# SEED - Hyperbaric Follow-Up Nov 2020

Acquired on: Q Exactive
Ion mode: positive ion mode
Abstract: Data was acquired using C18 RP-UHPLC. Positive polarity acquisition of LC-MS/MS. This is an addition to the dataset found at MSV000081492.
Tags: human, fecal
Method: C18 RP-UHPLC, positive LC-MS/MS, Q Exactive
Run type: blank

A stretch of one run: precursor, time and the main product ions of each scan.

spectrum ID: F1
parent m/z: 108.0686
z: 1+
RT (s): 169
         No.         Mass    Abund (%)
======================================
           1      62.9352            5
           2      66.0346            8
           3      67.0423           16
           4      68.0502           11
           5      81.0581            7
           6      93.0448           10
           7     108.0687          100
//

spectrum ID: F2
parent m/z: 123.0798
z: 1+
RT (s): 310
         No.         Mass    Abund (%)
======================================
           1      50.0521            2
           2      67.0551            3
           3     123.0807          100
//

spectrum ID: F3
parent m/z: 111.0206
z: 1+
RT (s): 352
         No.         Mass    Abund (%)
======================================
           1      55.0551            3
           2      69.0455            4
           3      78.9995            3
           4      87.0047           16
           5      88.0049          100
           6      89.0025            4
           7      93.0452            2
           8      93.0704            5
           9      97.0101           39
          10      98.9619            2
//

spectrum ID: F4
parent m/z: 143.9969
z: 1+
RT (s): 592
         No.         Mass    Abund (%)
======================================
           1      56.9657            4
           2      84.9603          100
           3      97.0079            5
           4      97.9919            3
           5     102.9709           16
           6     108.8851            3
           7     116.0024            7
           8     116.9726            3
           9     117.9796            3
          10     120.0239           18
          11     122.0195            2
          12     134.0124            3
          13     138.0341            5
//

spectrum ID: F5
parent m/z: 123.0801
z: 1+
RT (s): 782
         No.         Mass    Abund (%)
======================================
           1      75.0367            2
           2      81.0705            3
           3     104.8956            2
           4     123.0807          100
//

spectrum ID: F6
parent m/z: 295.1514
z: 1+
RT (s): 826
         No.         Mass    Abund (%)
======================================
           1      63.0718           11
           2      78.9982           12
           3      90.9771           59
           4     123.0420           85
           5     138.0929           13
           6     158.9627           14
           7     163.0728           14
           8     181.0838           42
           9     207.0984           19
          10     237.1096           24
          11     295.1512          100
//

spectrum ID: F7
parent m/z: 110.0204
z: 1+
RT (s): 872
         No.         Mass    Abund (%)
======================================
           1      67.0549            2
           2      67.9356            6
           3      68.9358            2
           4      68.9435            6
           5      72.9378            4
           6      77.9995           13
           7      79.0550            5
           8      81.0705            8
           9      87.0047          100
          10      90.9483            4
          11      96.0099           10
          12     100.0248            2
          13     105.0037            3
//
